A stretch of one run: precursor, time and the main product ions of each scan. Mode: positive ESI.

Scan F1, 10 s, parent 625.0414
623.0320 185
622.0289 999
558.0179 40
541.0099 22
540.0057 114
477.9895 46
475.9919 23
455.9882 25
415.9712 16
413.9762 18
393.9717 24
331.9541 10

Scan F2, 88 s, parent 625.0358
623.0324 191
622.0286 999
558.0174 39
541.0111 18
540.0065 123
477.9896 52
475.9932 26
455.9870 21
415.9718 19
413.9774 19
393.9700 28
351.9606 12
331.9539 16

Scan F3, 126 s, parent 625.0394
623.0317 201
622.0289 999
558.0167 43
541.0103 23
540.0064 125
477.9902 56
475.9951 24
455.9886 24
415.9756 16
413.9767 19
393.9702 32
351.9628 10
331.9539 16

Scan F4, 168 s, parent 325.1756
325.1760 999
308.1699 29
307.1667 80
226.1283 46
225.1234 415
215.1395 128
207.1107 230
189.0999 32
151.0885 20
126.0527 124
125.0700 68
124.0618 20
120.0824 35
103.0559 23
101.0572 32
86.0952 21
84.0782 24
83.0505 29
70.0655 24

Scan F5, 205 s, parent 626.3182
624.0338 308
623.0320 999
622.0255 26
560.0347 16
559.0196 42
542.0093 32
541.0095 114
540.0081 34
478.9902 34
477.9978 17
476.9991 23
456.9912 24
416.9837 13
415.9776 20
413.9788 14
392.2137 16
331.9584 29
289.9416 13
235.1030 19
230.1577 13
229.1537 75
215.1379 15
207.1147 16
201.1253 30
197.1308 15
187.1423 21
159.0903 15
136.0750 54

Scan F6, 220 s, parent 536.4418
536.4415 999
520.4178 108
519.4163 326
465.3725 68
449.3505 105
448.3436 432
430.3360 54
335.1385 39
305.1685 39
258.1436 44
250.1292 38
188.0735 43
159.0902 43
132.1002 55
129.1008 39
120.0777 57

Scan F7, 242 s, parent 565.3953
565.3954 999
272.1746 55
175.1193 71
158.0931 65
120.0796 89

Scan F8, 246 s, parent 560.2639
560.2609 999
558.2550 127
156.0765 131
136.0754 129
86.0959 200

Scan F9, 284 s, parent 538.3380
502.3180 87
485.3088 374
484.3067 952
357.2748 97
338.2570 240
337.2520 999
320.2468 69
319.2415 552
309.2541 153
295.2430 115
283.2064 70
239.1792 74
230.1035 223
229.1561 122
227.1808 146
227.1449 255
213.1611 139
211.1451 96
209.1316 224
199.1471 113
187.1497 117
185.1327 94
159.1155 126
157.1006 76
148.0598 658
147.1179 76
130.0496 342
102.0562 73

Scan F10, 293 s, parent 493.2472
483.2631 84
467.2502 57
466.2561 250
466.1818 31
465.2530 999
451.2469 38
449.2456 41
448.2445 262
447.2429 770
447.1892 30
431.2755 62
430.2336 46
429.2317 323
412.2265 48
411.2241 158
393.2116 45
355.2633 33
337.2597 28
197.1315 38
191.1428 28
176.1500 32
173.1324 34

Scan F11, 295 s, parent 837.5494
835.5314 29
448.2762 45
447.2716 156
431.2674 49
430.2648 276
429.2609 999

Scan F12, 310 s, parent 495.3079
495.3079 999
147.1192 30

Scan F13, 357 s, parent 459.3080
459.3055 158
457.2920 999
120.0863 50

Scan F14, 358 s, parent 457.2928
457.2922 999
233.1534 41

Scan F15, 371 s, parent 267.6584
187.2240 53
186.2216 999
185.8395 46
184.2082 91
114.1264 45
102.1275 91

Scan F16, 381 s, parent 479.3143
479.3127 999
387.1533 103

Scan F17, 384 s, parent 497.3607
497.3596 422
495.3099 670
421.3510 28
393.2405 28
326.2655 49
314.2783 65
313.2732 343
189.1614 30
185.0779 43
184.0728 999
175.1480 33
173.0176 32
155.0072 52
124.9971 51
123.1170 52
98.9823 47
86.0929 40

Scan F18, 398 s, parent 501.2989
501.2983 999
459.2703 112
445.3149 554
103.0352 106

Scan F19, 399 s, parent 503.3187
503.3197 999
501.2982 31
459.2482 26
446.3155 58
445.3116 161

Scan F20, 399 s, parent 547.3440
547.3465 999
493.9927 31
489.3419 161

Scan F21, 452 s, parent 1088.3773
645.0110 256
644.0096 999
485.3547 43
468.3525 261
467.3493 908

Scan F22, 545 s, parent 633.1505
633.1501 999
357.0694 67
355.0682 75
287.0091 35
80.9457 48

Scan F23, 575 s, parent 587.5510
587.5499 999
558.0134 45
184.8901 39

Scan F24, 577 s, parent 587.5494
587.5488 999
587.4352 22

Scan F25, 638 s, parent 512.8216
327.3414 51
318.7919 114
311.3191 62
310.3114 203
300.3063 73
299.3049 107
284.2877 67
283.2783 494
282.2784 999
281.2937 155
271.2758 113
256.2533 76
255.2492 326
254.2482 955
253.2630 239
226.2148 227
115.9605 56

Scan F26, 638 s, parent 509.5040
509.5029 55
507.3206 16
408.7929 16
327.3355 30
311.3144 55
310.3109 171
309.3294 37
301.3106 17
300.3063 32
299.3038 169
284.2780 24
283.2815 168
282.2789 943
281.2938 156
272.2798 41
271.2737 208
255.2475 138
254.2484 999
253.2629 138
243.2406 49
226.2167 189
225.2300 38
117.9589 16

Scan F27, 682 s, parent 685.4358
685.4376 999
683.5162 26
559.5201 27

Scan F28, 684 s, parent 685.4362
685.4356 999
559.5193 15

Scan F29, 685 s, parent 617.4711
615.5773 45
561.5252 67
560.5214 304
559.5156 999
558.0159 53
540.0058 211
477.9908 132
475.9888 26
455.9898 49
413.9810 26
393.9651 54
333.9429 20
291.9400 30
289.9495 40
287.9441 23

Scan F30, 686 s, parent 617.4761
615.5815 34
561.5226 53
560.5209 331
559.5167 999
558.0166 51
540.0057 131
477.9867 88
475.9937 38
457.9814 25
455.9848 25
415.9713 39
413.9813 34
393.9726 28
331.9527 37
311.9481 24

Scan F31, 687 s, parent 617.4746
615.5774 100
561.5322 101
560.5190 323
559.5207 999
558.0245 86
540.0048 401
539.9446 41
477.9908 137
475.9893 145
457.9857 42
455.9865 110
415.9711 79
413.9822 60
393.9729 44
351.9589 67
331.9580 59
329.9620 40
291.9404 56

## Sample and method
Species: Mus musculus
Acquired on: maXis
Method: C18 UHPLC maXis positive
Time: post-injection day 10
Material: cecal content
Genotype: ChAT-Cre
Extract: 50% methanol
Treatment: DREADD stimulation
Latitude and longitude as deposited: 34.15 N, 118.14 W
Dataset: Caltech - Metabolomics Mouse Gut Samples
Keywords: mouse, fecal, cecum
